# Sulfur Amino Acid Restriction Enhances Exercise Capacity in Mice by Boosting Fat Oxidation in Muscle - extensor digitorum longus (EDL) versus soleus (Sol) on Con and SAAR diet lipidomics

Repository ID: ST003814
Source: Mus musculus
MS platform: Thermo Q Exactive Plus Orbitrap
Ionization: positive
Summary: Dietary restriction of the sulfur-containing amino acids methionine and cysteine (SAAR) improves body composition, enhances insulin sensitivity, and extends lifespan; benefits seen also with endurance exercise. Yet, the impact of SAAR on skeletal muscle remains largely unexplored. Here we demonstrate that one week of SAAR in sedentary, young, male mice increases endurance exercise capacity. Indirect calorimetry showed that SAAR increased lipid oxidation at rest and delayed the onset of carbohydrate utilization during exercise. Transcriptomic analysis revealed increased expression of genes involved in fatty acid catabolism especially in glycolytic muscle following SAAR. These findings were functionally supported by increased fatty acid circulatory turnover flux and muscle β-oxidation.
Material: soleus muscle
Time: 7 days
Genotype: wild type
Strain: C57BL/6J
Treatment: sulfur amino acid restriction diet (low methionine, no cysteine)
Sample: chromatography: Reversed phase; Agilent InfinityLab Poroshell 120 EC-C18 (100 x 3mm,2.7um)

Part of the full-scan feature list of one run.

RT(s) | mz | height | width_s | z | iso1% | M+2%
607 | 790.701 | 1.7e6 | 14 | 1 | 51 | 15
607 | 384.325 | 1.6e6 | 14 | 1 | 27 | -
607 | 846.728 | 1.3e6 | 17 | 1 | 53 | -
607 | 860.743 | 8.7e5 | 17 | 1 | 63 | -
607 | 760.691 | 7.3e5 | 17 | 1 | 54 | -
607 | 698.542 | 5.3e5 | 10 | 1 | 41 | -
607 | 379.392 | 4.7e5 | 12 | - | - | -
607 | 435.382 | 4.5e5 | 18 | - | - | -
608 | 783.671 | 2.3e6 | 15 | 1 | 55 | 14
608 | 310.154 | 2.0e6 | 8 | 1 | 19 | -
608 | 832.712 | 4.6e5 | 17 | - | - | -
608 | 424.237 | 3.2e5 | 10 | - | - | -
609 | 552.402 | 1.7e6 | 10 | 1 | 33 | -
609 | 533.279 | 1.5e6 | 10 | 1 | 37 | -
609 | 804.487 | 8.0e5 | 10 | 1 | 45 | -
609 | 948.718 | 7.7e5 | 10 | 1 | 43 | -
609 | 790.508 | 6.8e5 | 11 | 1 | 46 | -
609 | 510.487 | 5.8e5 | 29 | 1 | 44 | -
609 | 702.209 | 4.8e5 | 15 | 1 | 61 | -
609 | 477.383 | 4.3e5 | 10 | 1 | 48 | -
611 | 310.310 | 1.1e6 | 10 | - | - | -
611 | 491.399 | 8.3e5 | 10 | 1 | 43 | -
611 | 503.399 | 3.3e5 | 10 | 1 | 45 | -
612 | 463.414 | 1.0e6 | 18 | 1 | 29 | -
612 | 838.558 | 6.3e5 | 32 | 1 | 61 | -
612 | 518.404 | 3.3e5 | 11 | - | - | -
614 | 325.309 | 2.1e6 | 15 | 1 | 24 | -
614 | 365.302 | 1.7e6 | 10 | 1 | 19 | -
614 | 654.514 | 7.4e5 | 8 | 1 | 32 | -
614 | 524.452 | 6.5e5 | 10 | 1 | 27 | -
614 | 408.307 | 5.9e5 | 10 | - | - | -
614 | 485.430 | 5.3e5 | 8 | - | - | -
614 | 740.484 | 3.6e5 | 10 | - | - | -
615 | 361.309 | 1.3e6 | 89 | - | - | -
615 | 367.356 | 1.2e6 | 14 | 1 | 28 | -
615 | 904.692 | 9.9e5 | 10 | 1 | 46 | -
615 | 856.532 | 7.2e5 | 36 | 1 | 53 | -
615 | 361.330 | 5.8e5 | 8 | - | - | -
615 | 836.542 | 3.1e5 | 34 | 1 | 56 | -
615 | 442.425 | 3.0e5 | 14 | - | - | -
616 | 558.370 | 4.4e5 | 8 | - | - | -
618 | 332.294 | 3.2e6 | 10 | 1 | 25 | -
618 | 546.370 | 2.9e6 | 8 | 1 | 31 | -
618 | 417.369 | 2.3e6 | 10 | 1 | 25 | -
618 | 494.492 | 1.5e6 | 11 | 1 | 35 | -
618 | 560.386 | 1.3e6 | 8 | 1 | 42 | -
618 | 270.278 | 1.2e6 | 10 | 1 | 18 | -
618 | 532.354 | 1.1e6 | 8 | 1 | 31 | -
618 | 440.445 | 9.3e5 | 10 | 1 | 31 | -
618 | 482.492 | 7.8e5 | 10 | 1 | 36 | -
618 | 468.477 | 7.1e5 | 10 | 1 | 41 | -
618 | 576.381 | 3.7e5 | 8 | - | - | -
618 | 788.543 | 3.6e5 | 22 | 1 | 57 | -
619 | 447.380 | 1.4e6 | 10 | 1 | 29 | -
619 | 407.387 | 1.0e6 | 13 | 1 | 27 | -
619 | 880.569 | 5.6e5 | 31 | 1 | 47 | -
619 | 425.398 | 5.4e5 | 10 | 1 | 24 | -
619 | 679.634 | 3.5e5 | 11 | 1 | 48 | -
621 | 328.320 | 1.4e6 | 10 | 1 | 24 | -
621 | 860.666 | 9.8e5 | 11 | 1 | 57 | 14
621 | 524.503 | 4.3e5 | 17 | 1 | 42 | -
622 | 482.456 | 2.2e6 | 14 | 1 | 33 | -
622 | 364.214 | 2.0e6 | 10 | - | - | -
622 | 898.579 | 1.1e6 | 36 | 1 | 49 | -
622 | 564.534 | 6.2e5 | 15 | 1 | 42 | -
622 | 487.411 | 4.2e5 | 14 | 1 | 30 | -
622 | 566.514 | 4.1e5 | 18 | 1 | 38 | -
622 | 561.498 | 3.2e5 | 14 | - | - | -
623 | 418.309 | 3.1e6 | 14 | 1 | 30 | 4
623 | 552.534 | 1.9e6 | 14 | 1 | 35 | -
623 | 699.603 | 1.7e6 | 11 | 1 | 46 | -
623 | 538.519 | 8.9e5 | 15 | 1 | 34 | -
623 | 505.415 | 8.6e5 | 14 | 1 | 39 | -
623 | 566.550 | 8.0e5 | 15 | 1 | 34 | -
623 | 610.488 | 7.5e5 | 8 | 1 | 32 | -
623 | 480.425 | 5.1e5 | 11 | - | - | -
623 | 291.195 | 4.5e5 | 10 | - | - | -
623 | 411.419 | 3.5e5 | 10 | - | - | -
623 | 362.313 | 3.3e5 | 77 | - | - | -
623 | 479.445 | 3.2e5 | 32 | - | - | -
623 | 721.584 | 3.1e5 | 11 | - | - | -
625 | 382.309 | 9.5e5 | 8 | 1 | 32 | -
625 | 495.440 | 3.6e5 | 15 | - | - | -
625 | 552.498 | 3.4e5 | 22 | 1 | 42 | -
625 | 890.560 | 3.3e5 | 27 | 1 | 44 | -
625 | 477.430 | 3.0e5 | 15 | - | - | -
626 | 346.273 | 1.0e6 | 10 | 1 | 26 | -
626 | 428.336 | 9.3e5 | 13 | 1 | 23 | -
626 | 351.229 | 6.6e5 | 10 | 1 | 24 | -
626 | 676.303 | 6.6e5 | 39 | 1 | 30 | -
626 | 370.331 | 5.3e5 | 11 | - | - | -
626 | 411.310 | 4.8e5 | 15 | - | - | -
626 | 838.522 | 4.0e5 | 31 | - | - | -
626 | 433.292 | 3.6e5 | 13 | - | - | -
626 | 352.320 | 3.3e5 | 11 | - | - | -
626 | 980.609 | 3.1e5 | 8 | - | - | -
628 | 816.640 | 1.1e6 | 10 | 1 | 44 | -
628 | 715.634 | 4.8e5 | 10 | 1 | 43 | -
628 | 622.576 | 3.6e5 | 25 | 1 | 43 | -
628 | 994.588 | 3.4e5 | 8 | 1 | 59 | -
628 | 403.341 | 3.3e5 | 7 | - | - | -
629 | 265.252 | 3.2e6 | 10 | 1 | 18 | -
629 | 305.245 | 1.6e6 | 8 | 1 | 19 | -
629 | 363.325 | 9.5e5 | 74 | - | - | -
629 | 557.338 | 7.0e5 | 10 | 1 | 44 | -
629 | 339.286 | 4.6e5 | 8 | - | - | -
629 | 317.304 | 4.6e5 | 8 | - | - | -
629 | 284.266 | 4.3e5 | 10 | - | - | -
629 | 300.289 | 3.6e5 | 8 | - | - | -
629 | 331.263 | 3.5e5 | 21 | - | - | -
630 | 674.287 | 1.7e6 | 10 | 1 | 26 | -
630 | 425.340 | 7.2e5 | 73 | 1 | 31 | -
630 | 261.221 | 4.3e5 | 11 | - | - | -
633 | 285.221 | 2.4e6 | 11 | 1 | 19 | -
633 | 373.309 | 2.0e6 | 70 | 1 | 24 | -
633 | 566.462 | 6.5e5 | 10 | 1 | 31 | -
633 | 485.431 | 5.7e5 | 10 | 1 | 28 | -
633 | 408.308 | 5.1e5 | 8 | - | - | -
633 | 371.294 | 4.9e5 | 138 | - | - | -
633 | 431.384 | 3.8e5 | 7 | - | - | -
635 | 772.613 | 1.3e6 | 10 | 1 | 40 | -
635 | 709.680 | 1.0e6 | 11 | 1 | 47 | -
635 | 346.295 | 8.9e5 | 8 | - | - | -
635 | 351.250 | 5.8e5 | 10 | - | - | -
635 | 306.276 | 4.2e5 | 11 | - | - | -
635 | 436.399 | 3.5e5 | 10 | - | - | -
635 | 462.430 | 3.1e5 | 53 | - | - | -
635 | 400.269 | 3.1e5 | 10 | - | - | -
635 | 421.403 | 3.1e5 | 13 | - | - | -
636 | 383.242 | 1.8e6 | 10 | 1 | 16 | -
636 | 407.279 | 1.6e6 | 10 | 1 | 18 | -
636 | 365.232 | 1.5e6 | 10 | 1 | 17 | -
636 | 405.224 | 1.5e6 | 8 | 1 | 17 | -
636 | 820.520 | 1.1e6 | 10 | 1 | 48 | 26
636 | 688.499 | 5.2e5 | 11 | 1 | 40 | -
636 | 409.403 | 4.1e5 | 11 | - | - | -
636 | 424.238 | 4.0e5 | 10 | - | - | -
637 | 540.498 | 9.1e5 | 22 | 1 | 33 | -
637 | 779.470 | 8.5e5 | 11 | 1 | 44 | -
637 | 523.472 | 5.6e5 | 20 | 1 | 30 | -
637 | 327.229 | 4.8e5 | 18 | - | - | -
637 | 862.559 | 3.7e5 | 38 | 1 | 64 | -
639 | 341.160 | 7.0e5 | 11 | - | - | -
639 | 396.325 | 6.9e5 | 14 | - | - | -
639 | 816.754 | 4.1e5 | 11 | 1 | 59 | -
639 | 397.367 | 3.3e5 | 22 | - | - | -
640 | 560.386 | 1.4e6 | 8 | 1 | 35 | -
640 | 751.631 | 9.2e5 | 11 | - | - | -
640 | 477.466 | 8.7e5 | 11 | 1 | 35 | -
640 | 692.298 | 8.1e5 | 21 | 1 | 26 | -
640 | 828.754 | 5.3e5 | 10 | 1 | 52 | -
640 | 546.370 | 5.2e5 | 8 | 1 | 38 | -
640 | 787.702 | 3.3e5 | 11 | - | - | -
642 | 473.281 | 2.9e6 | 8 | 1 | 28 | -
642 | 395.387 | 2.8e6 | 10 | 1 | 24 | -
642 | 728.587 | 1.4e6 | 10 | 1 | 39 | -
642 | 522.436 | 5.9e5 | 10 | - | - | -
642 | 574.402 | 5.6e5 | 8 | 1 | 45 | -
642 | 313.216 | 5.1e5 | 10 | - | - | -
642 | 352.190 | 4.5e5 | 10 | - | - | -
642 | 324.325 | 3.4e5 | 11 | - | - | -
642 | 572.386 | 3.3e5 | 8 | - | - | -
642 | 517.459 | 3.1e5 | 17 | - | - | -
643 | 500.430 | 1.1e6 | 15 | 1 | 27 | -
643 | 701.204 | 1.1e6 | 14 | 1 | 37 | 57
644 | 411.382 | 7.0e5 | 10 | 1 | 30 | -
644 | 723.185 | 3.6e5 | 13 | 1 | 43 | 61
644 | 367.335 | 3.5e5 | 15 | - | - | -
646 | 298.310 | 9.7e5 | 10 | - | - | -
646 | 582.509 | 3.5e5 | 70 | - | - | -
646 | 349.211 | 3.1e5 | 13 | - | - | -
647 | 982.624 | 5.7e5 | 15 | 1 | 71 | -
649 | 398.326 | 3.5e5 | 8 | - | - | -
650 | 363.252 | 1.9e6 | 24 | 1 | 20 | -
650 | 561.418 | 1.2e6 | 10 | 1 | 40 | -
650 | 684.562 | 1.2e6 | 10 | 1 | 34 | -
650 | 346.310 | 7.6e5 | 11 | 1 | 25 | -
650 | 376.328 | 6.1e5 | 84 | - | - | -
650 | 493.461 | 5.4e5 | 31 | - | - | -
650 | 575.434 | 4.4e5 | 8 | - | - | -
650 | 800.494 | 4.4e5 | 10 | 1 | 43 | 50
651 | 573.418 | 2.3e6 | 8 | 1 | 34 | -
651 | 812.541 | 1.2e6 | 11 | 1 | 43 | -
651 | 339.325 | 8.2e5 | 54 | - | - | -
651 | 547.402 | 7.9e5 | 10 | 1 | 45 | -
651 | 570.381 | 7.9e5 | 10 | 1 | 40 | -
651 | 556.366 | 7.7e5 | 8 | - | - | -
651 | 818.590 | 7.1e5 | 11 | 1 | 46 | -
651 | 407.293 | 6.9e5 | 7 | - | - | -
651 | 519.371 | 6.8e5 | 10 | 1 | 33 | -
651 | 774.564 | 5.1e5 | 11 | 1 | 49 | -
651 | 780.516 | 4.9e5 | 11 | 1 | 53 | -
651 | 395.315 | 4.8e5 | 11 | - | - | -
651 | 563.397 | 4.3e5 | 6 | - | - | -
651 | 437.340 | 3.7e5 | 35 | - | - | -
651 | 462.357 | 3.1e5 | 24 | - | - | -
653 | 704.634 | 2.8e6 | 11 | 1 | 21 | -
653 | 385.234 | 2.0e6 | 8 | 1 | 21 | -
653 | 349.271 | 8.5e5 | 8 | - | - | -
653 | 255.210 | 8.5e5 | 18 | - | - | -
653 | 365.302 | 8.0e5 | 11 | - | - | -
653 | 866.590 | 7.6e5 | 14 | 1 | 69 | -
653 | 834.585 | 7.4e5 | 10 | 1 | 58 | -
653 | 417.297 | 7.3e5 | 8 | - | - | -
653 | 714.279 | 6.7e5 | 10 | - | - | -
653 | 532.366 | 6.6e5 | 8 | - | - | -
653 | 545.454 | 5.5e5 | 11 | 1 | 36 | -
653 | 483.365 | 5.4e5 | 7 | - | - | -
653 | 510.451 | 5.3e5 | 11 | - | - | -
653 | 698.285 | 5.3e5 | 12 | - | - | -
653 | 752.635 | 5.2e5 | 10 | - | - | -
653 | 456.347 | 5.0e5 | 8 | - | - | -
653 | 449.339 | 5.0e5 | 7 | - | - | -
653 | 658.292 | 5.0e5 | 39 | 1 | 33 | -
653 | 413.302 | 4.1e5 | 12 | - | - | -
653 | 478.410 | 3.9e5 | 10 | - | - | -
653 | 306.276 | 3.6e5 | 7 | - | - | -
653 | 420.308 | 3.5e5 | 6 | - | - | -
653 | 433.292 | 3.5e5 | 8 | - | - | -
653 | 495.344 | 3.5e5 | 11 | - | - | -
653 | 266.172 | 3.5e5 | 11 | - | - | -
653 | 441.335 | 3.4e5 | 14 | - | - | -
653 | 589.480 | 3.1e5 | 11 | - | - | -
654 | 397.307 | 1.6e6 | 10 | 1 | 21 | -
654 | 421.292 | 1.6e6 | 8 | 1 | 23 | -
654 | 416.336 | 1.4e6 | 8 | - | - | -
654 | 413.265 | 1.2e6 | 10 | 1 | 23 | -
654 | 395.291 | 1.2e6 | 8 | 1 | 27 | -
654 | 423.214 | 1.1e6 | 10 | 1 | 24 | -
654 | 613.365 | 1.1e6 | 8 | 1 | 34 | -
654 | 360.323 | 9.5e5 | 10 | - | - | -
654 | 399.323 | 8.9e5 | 10 | 1 | 23 | -
654 | 483.271 | 8.4e5 | 11 | - | - | -
654 | 365.266 | 7.4e5 | 8 | - | - | -
654 | 468.228 | 7.4e5 | 10 | - | - | -
654 | 363.156 | 7.4e5 | 8 | - | - | -
654 | 739.574 | 6.5e5 | 11 | 1 | 55 | -
654 | 696.269 | 5.7e5 | 11 | - | - | -
654 | 293.208 | 5.2e5 | 10 | - | - | -
654 | 490.210 | 4.9e5 | 6 | - | - | -
654 | 483.380 | 4.9e5 | 7 | - | - | -
654 | 707.605 | 4.8e5 | 10 | 1 | 46 | -
654 | 385.307 | 4.6e5 | 10 | - | - | -
654 | 455.351 | 4.6e5 | 62 | - | - | -
654 | 721.584 | 4.5e5 | 8 | 1 | 46 | -
654 | 377.302 | 4.3e5 | 8 | - | - | -
654 | 447.323 | 4.3e5 | 10 | - | - | -
654 | 329.283 | 4.2e5 | 74 | - | - | -
654 | 317.283 | 4.1e5 | 71 | - | - | -
654 | 391.318 | 4.0e5 | 12 | - | - | -
654 | 335.255 | 3.8e5 | 7 | - | - | -
654 | 515.443 | 3.7e5 | 12 | - | - | -
654 | 453.335 | 3.7e5 | 11 | - | - | -
654 | 477.333 | 3.6e5 | 11 | - | - | -
654 | 471.213 | 3.6e5 | 10 | - | - | -
654 | 479.349 | 3.5e5 | 10 | - | - | -
654 | 411.286 | 3.3e5 | 11 | - | - | -
654 | 739.594 | 3.2e5 | 12 | - | - | -
654 | 540.308 | 3.2e5 | 6 | - | - | -
654 | 428.292 | 3.1e5 | 6 | - | - | -
654 | 409.308 | 3.0e5 | 10 | - | - | -
654 | 635.346 | 3.0e5 | 6 | - | - | -
654 | 497.360 | 3.0e5 | 10 | - | - | -
656 | 674.287 | 1.5e6 | 32 | 1 | 30 | -
656 | 406.310 | 1.3e6 | 11 | - | - | -
656 | 794.155 | 1.1e6 | 11 | 1 | 36 | -
656 | 405.333 | 9.3e5 | 10 | 1 | 27 | -
656 | 393.297 | 9.2e5 | 8 | - | - | -
656 | 331.299 | 8.8e5 | 72 | - | - | -
656 | 407.313 | 7.7e5 | 11 | - | - | -
656 | 475.412 | 7.7e5 | 10 | - | - | -
656 | 311.234 | 5.9e5 | 10 | - | - | -
656 | 734.097 | 5.3e5 | 11 | 1 | 46 | -
656 | 321.239 | 5.2e5 | 10 | - | - | -
656 | 531.438 | 4.5e5 | 10 | - | - | -
656 | 533.884 | 4.5e5 | 8 | - | - | -
656 | 593.942 | 4.1e5 | 8 | - | - | -
656 | 365.248 | 4.1e5 | 10 | - | - | -
656 | 844.546 | 4.1e5 | 15 | 1 | 61 | -
656 | 371.315 | 3.8e5 | 8 | - | - | -
656 | 378.297 | 3.1e5 | 6 | - | - | -
657 | 315.231 | 2.6e6 | 8 | 1 | 20 | -
657 | 860.540 | 1.1e6 | 8 | 1 | 46 | -
657 | 882.585 | 6.1e5 | 15 | 1 | 57 | -
657 | 435.308 | 5.0e5 | 8 | - | - | -
657 | 443.220 | 4.9e5 | 8 | - | - | -
657 | 792.575 | 4.9e5 | 11 | 1 | 57 | -
657 | 522.488 | 4.2e5 | 13 | - | - | -
657 | 339.268 | 4.0e5 | 28 | - | - | -
657 | 360.292 | 3.6e5 | 12 | - | - | -
657 | 301.211 | 3.4e5 | 12 | - | - | -
657 | 445.401 | 3.2e5 | 8 | - | - | -
658 | 964.614 | 2.2e6 | 8 | 1 | 60 | -
658 | 457.286 | 1.6e6 | 8 | 1 | 29 | -
658 | 640.535 | 1.2e6 | 11 | 1 | 37 | -
658 | 969.569 | 7.8e5 | 8 | 1 | 71 | -
658 | 273.257 | 6.7e5 | 11 | - | - | -
658 | 379.281 | 3.7e5 | 14 | - | - | -
658 | 400.341 | 3.6e5 | 26 | - | - | -
658 | 407.276 | 3.3e5 | 8 | - | - | -
658 | 587.349 | 3.3e5 | 8 | - | - | -
660 | 423.419 | 1.8e6 | 11 | 1 | 27 | -
660 | 526.483 | 1.2e6 | 17 | 1 | 29 | -
660 | 375.181 | 9.8e5 | 11 | - | - | -
660 | 305.247 | 6.2e5 | 42 | - | - | -
660 | 816.574 | 5.9e5 | 25 | 1 | 51 | -
660 | 440.446 | 5.7e5 | 10 | 1 | 28 | -
660 | 402.321 | 5.4e5 | 7 | - | - | -
660 | 457.367 | 5.2e5 | 49 | - | - | -
660 | 544.391 | 3.5e5 | 8 | - | - | -
660 | 718.617 | 3.1e5 | 50 | - | - | -
661 | 822.564 | 1.5e6 | 15 | 1 | 49 | 11
661 | 980.609 | 3.1e5 | 24 | 1 | 59 | -
665 | 407.388 | 1.7e6 | 13 | 1 | 25 | -
665 | 820.548 | 1.3e6 | 21 | 1 | 51 | -
667 | 616.448 | 1.8e6 | 8 | 1 | 35 | 8
667 | 510.488 | 9.2e5 | 32 | 1 | 33 | -
667 | 312.325 | 8.3e5 | 8 | - | - | -
667 | 810.491 | 6.6e5 | 10 | 1 | 57 | 27
667 | 602.433 | 6.5e5 | 8 | 1 | 44 | -
667 | 329.247 | 6.4e5 | 10 | - | - | -
667 | 630.464 | 5.4e5 | 8 | 1 | 53 | -
667 | 628.448 | 5.3e5 | 10 | - | - | -
667 | 452.446 | 5.2e5 | 11 | - | - | -
667 | 528.498 | 4.6e5 | 18 | 1 | 33 | -
667 | 424.414 | 4.0e5 | 11 | - | - | -
667 | 439.339 | 3.0e5 | 10 | - | - | -
668 | 375.325 | 2.4e6 | 78 | - | - | -
668 | 377.340 | 2.0e6 | 61 | 1 | 23 | -
668 | 596.509 | 1.2e6 | 10 | 1 | 34 | 11
668 | 772.548 | 7.2e5 | 13 | 1 | 49 | -
668 | 551.326 | 6.5e5 | 8 | 1 | 34 | -
668 | 430.352 | 6.4e5 | 10 | - | - | -
668 | 552.535 | 6.2e5 | 15 | 1 | 26 | -
668 | 814.558 | 5.5e5 | 10 | 1 | 42 | -
668 | 421.440 | 5.3e5 | 11 | 1 | 37 | -
668 | 333.315 | 3.7e5 | 85 | - | - | -
668 | 383.315 | 3.5e5 | 15 | - | - | -
668 | 386.326 | 3.4e5 | 10 | - | - | -
668 | 379.320 | 3.3e5 | 13 | - | - | -
670 | 343.299 | 9.2e5 | 76 | 1 | 26 | -
670 | 376.318 | 6.8e5 | 7 | - | - | -
670 | 379.356 | 5.3e5 | 85 | 1 | 28 | -
670 | 433.403 | 3.7e5 | 26 | - | - | -
670 | 477.430 | 3.2e5 | 25 | - | - | -
671 | 336.325 | 2.5e6 | 10 | 1 | 24 | -
671 | 358.307 | 7.1e5 | 8 | - | - | -
671 | 319.299 | 6.7e5 | 17 | 1 | 26 | -
671 | 468.383 | 5.8e5 | 8 | 1 | 30 | -
671 | 341.283 | 5.7e5 | 63 | 1 | 25 | -
671 | 386.379 | 3.9e5 | 13 | - | - | -
671 | 326.341 | 3.5e5 | 7 | - | - | -
671 | 864.574 | 3.4e5 | 20 | 1 | 53 | -
672 | 580.433 | 4.8e5 | 11 | 1 | 37 | -
672 | 796.512 | 3.8e5 | 15 | 1 | 58 | -
674 | 571.354 | 2.9e6 | 31 | 1 | 36 | 7
674 | 353.341 | 1.1e6 | 39 | - | - | -
674 | 505.461 | 8.0e5 | 14 | 1 | 34 | -
674 | 256.263 | 3.1e5 | 11 | - | - | -
675 | 402.336 | 4.5e5 | 10 | - | - | -
675 | 437.446 | 3.5e5 | 6 | - | - | -
675 | 534.524 | 3.1e5 | 8 | - | - | -
675 | 414.357 | 3.0e5 | 13 | - | - | -
677 | 658.459 | 7.0e5 | 32 | 1 | 43 | -
677 | 670.459 | 4.3e5 | 27 | 1 | 40 | -
677 | 644.443 | 3.5e5 | 31 | 1 | 40 | -
677 | 522.524 | 3.1e5 | 13 | - | - | -
678 | 552.483 | 1.1e6 | 10 | 1 | 32 | -
679 | 409.403 | 7.5e5 | 17 | 1 | 32 | -
679 | 426.430 | 3.1e5 | 15 | - | - | -
681 | 459.430 | 2.3e6 | 8 | 1 | 27 | -
681 | 489.427 | 9.3e5 | 11 | 1 | 33 | -
681 | 467.445 | 7.3e5 | 11 | 1 | 32 | -
681 | 824.543 | 5.1e5 | 35 | 1 | 51 | -
681 | 606.581 | 4.8e5 | 15 | 1 | 40 | -
681 | 566.550 | 3.4e5 | 14 | 1 | 46 | -
682 | 433.415 | 2.1e6 | 8 | 1 | 30 | -
682 | 459.417 | 1.5e6 | 10 | 1 | 29 | -
682 | 536.540 | 1.4e6 | 11 | 1 | 36 | -
682 | 524.540 | 1.1e6 | 10 | 1 | 35 | -
682 | 382.307 | 9.8e5 | 8 | - | - | -
682 | 482.492 | 8.8e5 | 10 | 1 | 37 | -
682 | 510.524 | 8.4e5 | 8 | 1 | 35 | -
682 | 461.446 | 7.8e5 | 8 | 1 | 36 | -
682 | 719.644 | 7.1e5 | 8 | 1 | 62 | -
682 | 405.383 | 5.9e5 | 10 | 1 | 32 | -
684 | 594.581 | 1.6e6 | 14 | 1 | 40 | -
684 | 608.597 | 5.9e5 | 15 | 1 | 43 | -
684 | 884.542 | 5.1e5 | 11 | 1 | 63 | 22
684 | 822.527 | 4.3e5 | 15 | 1 | 49 | -
684 | 608.561 | 3.4e5 | 45 | 1 | 32 | -
684 | 537.487 | 3.4e5 | 18 | - | - | -
685 | 298.310 | 2.3e6 | 10 | 1 | 21 | -
685 | 524.503 | 2.2e6 | 14 | 1 | 35 | -
685 | 507.477 | 2.1e6 | 15 | 1 | 34 | 7
685 | 580.566 | 6.5e5 | 14 | 1 | 47 | -
685 | 836.542 | 4.3e5 | 11 | 1 | 55 | -
685 | 469.272 | 3.2e5 | 7 | - | - | -
686 | 372.325 | 3.9e5 | 8 | - | - | -
686 | 368.294 | 3.2e5 | 13 | 1 | 37 | -
